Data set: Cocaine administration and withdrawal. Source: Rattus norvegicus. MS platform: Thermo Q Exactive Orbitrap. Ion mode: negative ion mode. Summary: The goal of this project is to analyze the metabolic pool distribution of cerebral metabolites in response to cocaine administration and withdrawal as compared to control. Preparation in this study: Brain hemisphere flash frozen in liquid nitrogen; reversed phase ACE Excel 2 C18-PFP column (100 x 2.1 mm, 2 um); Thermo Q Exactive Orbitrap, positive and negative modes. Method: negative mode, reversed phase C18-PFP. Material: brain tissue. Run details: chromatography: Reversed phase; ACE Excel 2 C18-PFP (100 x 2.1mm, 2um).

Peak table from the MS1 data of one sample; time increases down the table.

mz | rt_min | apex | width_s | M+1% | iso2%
536.6 | 6.09 | 4.7e4 | 10 | 47 | -
990.7 | 6.09 | 3.7e4 | 11 | - | -
340.8 | 6.09 | 2.7e4 | 4 | - | -
645.4 | 6.09 | 2.4e4 | 3 | - | -
914.2 | 6.09 | 2.2e4 | 4 | - | -
942.7 | 6.09 | 1.5e4 | 4 | - | -
429.3 | 6.09 | 7.9e3 | 4 | - | -
371.1 | 6.09 | 6.9e3 | 3 | - | -
172.4 | 6.09 | 6.6e3 | 4 | - | -
967.1 | 6.10 | 2.4e4 | 3 | - | -
952.3 | 6.10 | 2.1e4 | 2 | - | -
929.4 | 6.10 | 1.8e4 | 11 | - | -
947.5 | 6.10 | 1.6e4 | 9 | - | -
662.5 | 6.10 | 1.6e4 | 2 | - | -
970.3 | 6.10 | 1.1e4 | 5 | - | -
714.6 | 6.10 | 1.1e4 | 7 | - | -
609.0 | 6.10 | 1.0e4 | 2 | - | -
476.6 | 6.10 | 1.0e4 | 5 | - | -
652.7 | 6.10 | 9.7e3 | 8 | - | -
801.2 | 6.10 | 9.3e3 | 12 | - | -
628.4 | 6.10 | 8.4e3 | 3 | 64 | -
985.5 | 6.10 | 7.8e3 | 4 | - | -
673.2 | 6.10 | 6.3e3 | 4 | - | -
779.2 | 6.10 | 6.3e3 | 4 | - | -
950.9 | 6.10 | 3.0e4 | 10 | - | -
944.3 | 6.10 | 2.1e4 | 4 | 86 | -
655.5 | 6.10 | 1.3e4 | 3 | - | -
654.5 | 6.10 | 1.2e4 | 3 | - | -
686.0 | 6.10 | 1.1e4 | 3 | - | -
443.5 | 6.10 | 1.1e4 | 4 | - | -
318.5 | 6.10 | 1.0e4 | 3 | - | -
636.0 | 6.10 | 9.6e3 | 6 | - | -
625.3 | 6.10 | 9.0e3 | 7 | - | -
607.9 | 6.10 | 8.6e3 | 3 | - | -
964.4 | 6.10 | 6.1e3 | 3 | - | -
685.6 | 6.11 | 1.3e4 | 5 | - | -
686.9 | 6.11 | 9.5e3 | 7 | - | -
757.5 | 6.11 | 6.8e3 | 3 | - | -
939.2 | 6.12 | 2.5e4 | 10 | 67 | -
949.2 | 6.12 | 2.3e4 | 3 | - | -
